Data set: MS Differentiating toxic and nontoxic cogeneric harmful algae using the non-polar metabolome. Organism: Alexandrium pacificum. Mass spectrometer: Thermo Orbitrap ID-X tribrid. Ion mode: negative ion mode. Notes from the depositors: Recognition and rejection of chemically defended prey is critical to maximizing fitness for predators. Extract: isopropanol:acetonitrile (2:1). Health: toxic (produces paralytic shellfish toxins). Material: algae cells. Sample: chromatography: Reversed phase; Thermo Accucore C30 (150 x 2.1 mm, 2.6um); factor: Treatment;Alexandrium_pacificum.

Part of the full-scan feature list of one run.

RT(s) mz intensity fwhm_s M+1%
50 449.159 6.0e5 6 -
50 457.208 5.8e5 10 -
50 477.190 5.7e5 9 -
50 457.170 5.7e5 7 -
50 357.155 5.5e5 9 -
50 483.186 5.2e5 6 -
50 399.127 5.1e5 7 -
50 541.192 5.0e5 7 -
50 529.192 4.8e5 7 -
50 507.201 4.7e5 8 -
50 353.160 4.4e5 9 -
50 545.262 4.2e5 12 -
50 489.235 4.1e5 9 -
50 513.235 3.6e5 10 -
50 255.124 3.3e5 8 -
50 295.119 3.2e5 4 -
50 569.221 3.2e5 7 -
50 545.224 3.2e5 4 -
50 547.233 3.2e5 9 -
50 571.200 3.1e5 7 -
50 519.201 3.1e5 8 -
50 453.190 3.1e5 4 -
50 269.104 2.9e5 7 -
50 355.140 2.9e5 8 -
50 585.253 2.9e5 8 -
50 375.158 2.5e5 9 -
50 408.188 2.4e5 3 -
50 559.200 2.3e5 5 -
50 467.170 2.3e5 4 -
50 535.196 2.2e5 4 -
50 465.208 2.2e5 4 -
50 599.270 2.1e5 9 -
50 559.238 1.9e5 3 -
51 689.404 7.3e5 7 38
51 371.171 7.2e5 9 -
51 523.233 4.2e5 8 -
51 679.375 4.2e5 6 51
51 429.177 4.0e5 9 -
51 311.150 4.0e5 10 -
51 555.205 3.7e5 8 -
51 529.229 3.6e5 8 -
51 643.398 3.3e5 7 -
51 517.230 3.2e5 9 -
51 533.217 3.1e5 8 -
51 465.227 3.0e5 9 -
51 585.216 2.8e5 6 -
51 381.168 2.8e5 8 -
51 417.169 2.7e5 4 -
51 511.218 2.7e5 5 -
51 403.161 2.6e5 10 -
51 387.127 2.6e5 8 -
51 469.208 2.6e5 4 -
51 431.185 2.6e5 7 -
51 267.124 2.5e5 9 -
51 442.142 2.4e5 4 -
51 517.222 2.2e5 9 -
51 509.253 2.2e5 7 -
51 389.174 2.1e5 4 -
51 321.147 2.1e5 6 -
51 597.216 1.9e5 4 -
51 227.093 1.8e5 6 -
52 315.145 5.6e5 9 -
52 463.211 5.6e5 8 -
52 451.211 5.2e5 9 -
52 467.154 4.5e5 7 -
52 437.195 4.5e5 9 -
52 383.171 4.3e5 9 -
52 501.196 4.2e5 7 -
52 461.195 4.0e5 9 -
52 535.233 4.0e5 8 -
52 543.246 3.5e5 8 -
52 451.192 3.3e5 8 -
52 601.286 3.2e5 10 -
52 509.165 3.2e5 7 -
52 557.260 3.1e5 10 -
52 575.270 3.1e5 10 -
52 505.186 3.0e5 6 -
52 499.218 2.9e5 5 -
52 481.170 2.8e5 4 -
52 205.840 2.4e5 7 -
52 553.192 2.4e5 4 -
52 525.235 2.3e5 9 -
52 561.247 2.2e5 10 -
52 439.174 2.1e5 9 -
52 569.259 2.1e5 11 -
52 403.197 8.3e5 9 -
52 399.202 7.7e5 10 -
52 527.212 6.6e5 6 -
52 355.176 5.8e5 10 -
52 341.160 5.8e5 10 -
52 433.200 5.2e5 7 -
52 427.198 5.0e5 9 -
52 375.166 4.7e5 8 -
52 473.203 4.2e5 9 -
52 443.193 4.1e5 9 -
52 557.221 4.0e5 8 -
52 253.109 3.9e5 9 -
52 419.192 3.9e5 9 -
52 209.085 3.9e5 8 -
52 541.229 3.8e5 6 -
52 367.176 3.6e5 9 -
52 487.219 3.5e5 10 -
52 303.109 3.1e5 9 -
52 495.201 3.1e5 9 -
52 555.280 3.1e5 14 -
52 599.232 3.1e5 7 -
52 561.291 3.0e5 12 -
52 287.114 3.0e5 7 -
52 539.213 3.0e5 6 -
52 571.237 2.9e5 9 -
52 381.150 2.9e5 7 -
52 583.237 2.7e5 4 -
52 361.187 2.7e5 6 -
52 207.837 2.6e5 8 -
52 521.253 2.6e5 8 -
52 185.082 2.5e5 8 -
52 601.248 2.4e5 7 -
52 631.296 2.4e5 8 -
52 239.761 2.4e5 6 -
52 425.159 2.4e5 7 -
52 573.254 2.3e5 9 -
52 466.194 2.1e5 4 -
52 671.328 1.8e5 14 -
52 495.186 1.5e5 3 -
53 413.182 6.3e5 8 -
53 299.150 5.8e5 9 -
53 331.176 5.8e5 9 -
53 423.179 5.3e5 10 -
53 257.140 5.1e5 8 -
53 319.095 4.2e5 9 -
53 201.113 4.0e5 7 -
53 509.217 3.8e5 8 -
53 421.200 3.6e5 9 -
53 187.097 3.3e5 7 -
53 477.235 3.2e5 9 -
53 395.184 3.0e5 8 -
53 475.256 3.0e5 10 -
53 615.302 2.9e5 14 -
53 337.142 2.6e5 7 -
53 329.124 2.5e5 10 -
53 199.098 2.4e5 7 -
53 393.150 2.4e5 8 -
53 643.295 2.2e5 17 -
53 415.161 2.2e5 8 -
53 388.206 1.7e5 5 -
53 379.153 8.5e5 8 -
53 193.816 7.2e5 7 -
53 653.427 6.8e5 8 46
53 155.865 6.4e5 8 -
53 507.238 5.8e5 8 -
53 501.235 5.6e5 8 -
53 317.160 5.5e5 9 -
53 417.177 4.8e5 8 -
53 243.124 4.7e5 9 -
53 521.217 4.4e5 10 -
53 505.222 4.3e5 8 -
53 399.166 4.2e5 10 -
53 271.156 4.2e5 9 -
53 377.173 3.9e5 7 -
53 269.140 3.4e5 10 -
53 389.218 3.3e5 10 -
53 397.112 3.3e5 8 -
53 173.435 3.2e5 15 -
53 563.262 2.9e5 9 -
53 475.211 2.8e5 9 -
53 577.242 2.7e5 9 -
53 579.257 2.6e5 9 -
53 519.282 2.6e5 10 -
53 447.188 2.4e5 3 -
53 337.166 2.4e5 11 -
53 537.249 2.4e5 8 -
53 503.206 2.4e5 8 -
53 613.286 2.2e5 10 -
54 371.207 9.4e5 11 -
54 153.868 9.2e5 8 -
54 459.224 8.0e5 9 -
54 385.187 8.0e5 8 -
54 327.181 7.0e5 8 -
54 383.207 6.3e5 12 -
54 405.169 5.9e5 9 -
54 369.192 5.8e5 10 -
54 499.256 5.7e5 13 -
54 387.166 5.7e5 8 -
54 517.267 5.5e5 10 -
54 283.155 5.0e5 10 -
54 381.192 4.0e5 12 -
54 227.129 3.8e5 8 -
54 347.171 3.7e5 4 -
54 549.249 3.6e5 10 -
54 477.227 3.5e5 8 -
54 323.186 3.3e5 9 -
54 439.198 3.2e5 10 -
54 287.150 3.2e5 9 -
54 288.937 3.2e5 12 -
54 519.238 3.1e5 9 -
54 491.243 3.1e5 11 -
54 481.245 2.9e5 11 -
54 461.203 2.8e5 8 -
54 239.129 2.8e5 9 -
54 503.287 2.6e5 15 -
54 395.171 2.4e5 11 -
54 351.158 2.2e5 8 -
54 213.113 2.1e5 5 -
54 489.227 2.1e5 13 -
54 429.213 7.8e5 10 28
54 401.218 6.7e5 9 -
54 559.275 5.3e5 10 -
54 431.229 5.3e5 11 -
54 411.203 5.1e5 9 -
54 475.219 5.0e5 10 -
54 493.222 5.0e5 8 -
54 511.256 4.8e5 13 -
54 461.240 4.6e5 8 -
54 419.184 4.4e5 9 -
54 339.181 4.3e5 12 -
54 587.307 3.8e5 14 -
54 585.291 3.3e5 11 -
54 483.224 3.3e5 10 -
54 587.270 3.2e5 10 -
54 467.229 3.0e5 13 -
54 453.213 3.0e5 9 -
54 499.219 2.8e5 6 -
54 195.103 2.7e5 9 -
54 405.213 2.6e5 6 -
54 533.253 2.5e5 6 -
54 551.264 2.5e5 7 -
54 673.344 2.1e5 10 -
54 549.285 1.9e5 8 -
54 350.126 1.9e5 6 -
54 551.228 1.8e5 8 -
55 343.176 7.9e5 8 -
55 313.166 7.5e5 8 -
55 329.160 7.3e5 9 -
55 473.240 7.3e5 10 26
55 297.171 6.2e5 10 -
55 417.213 5.9e5 10 -
55 513.272 5.8e5 13 -
55 471.224 5.8e5 10 -
55 229.145 5.5e5 8 -
55 435.216 5.2e5 9 -
55 389.182 5.1e5 9 -
55 447.224 4.7e5 9 -
55 531.246 3.8e5 9 -
55 339.145 3.6e5 10 -
55 375.202 3.5e5 9 -
55 433.208 3.3e5 9 -
55 385.150 3.1e5 10 -
55 287.187 3.1e5 13 -
55 707.343 3.0e5 12 -
55 215.093 3.0e5 9 -
55 403.234 2.9e5 5 -
55 547.277 2.8e5 8 -
55 509.240 2.7e5 6 -
55 323.150 2.7e5 9 -
55 425.182 2.6e5 9 -
55 505.266 2.6e5 9 -
55 405.205 2.6e5 9 -
55 469.208 2.5e5 8 -
55 447.216 2.3e5 10 -
55 295.155 2.3e5 7 -
55 461.232 2.3e5 6 -
55 317.197 2.2e5 7 -
55 587.343 2.1e5 18 -
55 351.181 2.1e5 12 -
55 433.245 2.0e5 7 -
55 387.202 8.4e5 9 -
55 311.187 8.3e5 11 24
55 241.145 8.3e5 6 -
55 415.197 7.6e5 9 -
55 373.187 6.8e5 10 -
55 415.234 6.8e5 13 26
55 487.256 6.7e5 10 36
55 441.213 6.5e5 10 -
55 301.166 6.3e5 8 -
55 515.287 6.2e5 13 -
55 285.171 6.1e5 10 -
55 485.240 5.7e5 10 -
55 455.229 5.4e5 10 -
55 529.267 5.2e5 13 -
55 515.251 5.2e5 13 -
55 327.145 4.7e5 9 -
55 242.177 4.3e5 6 -
55 425.218 4.2e5 19 -
55 533.262 4.1e5 9 -
55 439.234 3.9e5 15 -
55 215.129 3.9e5 7 -
55 527.251 3.9e5 9 -
55 345.191 3.7e5 10 -
55 497.240 3.7e5 12 -
55 391.189 3.6e5 9 -
55 423.203 3.0e5 8 -
55 165.837 2.9e5 3 -
55 449.232 2.9e5 12 -
55 615.338 2.8e5 17 -
55 281.140 2.8e5 9 -
55 163.840 2.8e5 9 -
55 259.156 2.8e5 10 -
55 275.114 2.7e5 4 -
55 498.280 2.6e5 8 -
55 273.171 2.5e5 7 -
55 309.171 2.4e5 12 -
55 253.145 2.4e5 6 -
55 372.211 2.4e5 6 -
55 603.302 2.3e5 13 -
55 493.258 2.2e5 4 -
55 437.231 2.2e5 5 -
55 519.246 2.1e5 12 -
55 539.251 2.1e5 7 -
55 221.118 1.8e5 3 -
55 533.298 1.6e5 3 -
56 443.229 9.0e5 11 26
56 449.150 9.0e5 8 20
56 427.234 7.2e5 22 -
56 471.261 6.6e5 13 -
56 315.181 6.3e5 8 -
56 309.135 5.6e5 9 -
56 503.251 5.1e5 10 -
56 469.245 4.9e5 14 -
56 543.282 4.8e5 15 -
56 329.197 4.7e5 10 -
56 459.260 4.7e5 10 -
56 367.212 4.5e5 14 -
56 527.287 4.4e5 16 -
56 525.272 4.3e5 9 -
56 473.276 4.1e5 15 -
56 531.282 4.1e5 13 -
56 489.271 4.1e5 9 -
56 325.166 4.0e5 10 -
56 601.323 3.9e5 13 -
56 589.286 3.9e5 12 -
56 545.298 3.8e5 11 -
56 495.261 3.7e5 13 -
56 661.338 3.2e5 13 -
56 409.223 3.1e5 14 -
56 395.208 3.1e5 10 -
56 631.333 3.1e5 9 -
56 629.317 3.0e5 13 -
56 517.303 2.8e5 10 -
56 458.248 2.7e5 4 -
56 627.302 2.6e5 10 -
56 423.239 2.6e5 13 -
56 603.338 2.4e5 10 -
56 547.269 2.1e5 10 -
56 385.166 2.0e5 7 -
56 419.229 1.9e5 4 -
56 460.227 1.9e5 9 -
56 567.280 1.9e5 8 -
56 263.129 1.9e5 10 -
57 385.223 8.5e5 13 26
57 413.218 8.2e5 10 -
57 731.432 7.2e5 9 -
57 445.245 6.8e5 13 -
57 429.250 6.5e5 14 36
57 501.271 5.7e5 10 45
57 397.187 5.7e5 9 -
57 573.291 4.7e5 13 -
57 359.207 4.5e5 9 -
57 453.250 4.3e5 15 -
57 467.266 3.8e5 14 -
57 571.312 3.6e5 18 -
57 423.185 3.4e5 3 -
57 599.307 3.1e5 14 -
57 583.312 2.6e5 17 -
57 379.189 2.4e5 8 -
57 363.194 2.3e5 8 -
57 370.231 2.0e5 14 -
57 365.197 1.9e5 11 -
57 1115.705 1.8e5 3 -
57 341.197 9.3e5 13 25
57 221.082 8.3e5 6 -
57 397.223 7.0e5 12 -
57 557.296 5.0e5 13 -
57 511.292 4.2e5 18 -
57 569.296 4.0e5 14 -
57 353.197 3.7e5 15 -
57 559.312 3.0e5 10 -
57 493.245 2.9e5 10 -
57 431.265 2.5e5 10 -
57 437.255 2.4e5 21 -
57 337.202 2.2e5 10 -
57 564.321 2.1e5 6 -
57 629.354 2.0e5 15 -
57 577.278 2.0e5 6 -
57 547.314 2.0e5 2 -
57 486.280 1.9e5 10 -
57 393.228 1.9e5 10 -
57 659.365 1.5e5 14 -
58 355.212 9.5e5 14 -
58 343.212 7.5e5 10 19
58 457.245 7.3e5 13 -
58 565.315 7.3e5 7 -
58 255.161 6.6e5 8 -
58 483.261 4.5e5 13 31
58 571.275 4.1e5 13 -
58 269.122 3.8e5 6 -
58 541.303 3.5e5 18 -
58 509.277 2.2e5 9 -
58 535.269 2.1e5 7 -
58 435.206 2.1e5 5 -
58 641.354 2.0e5 13 -
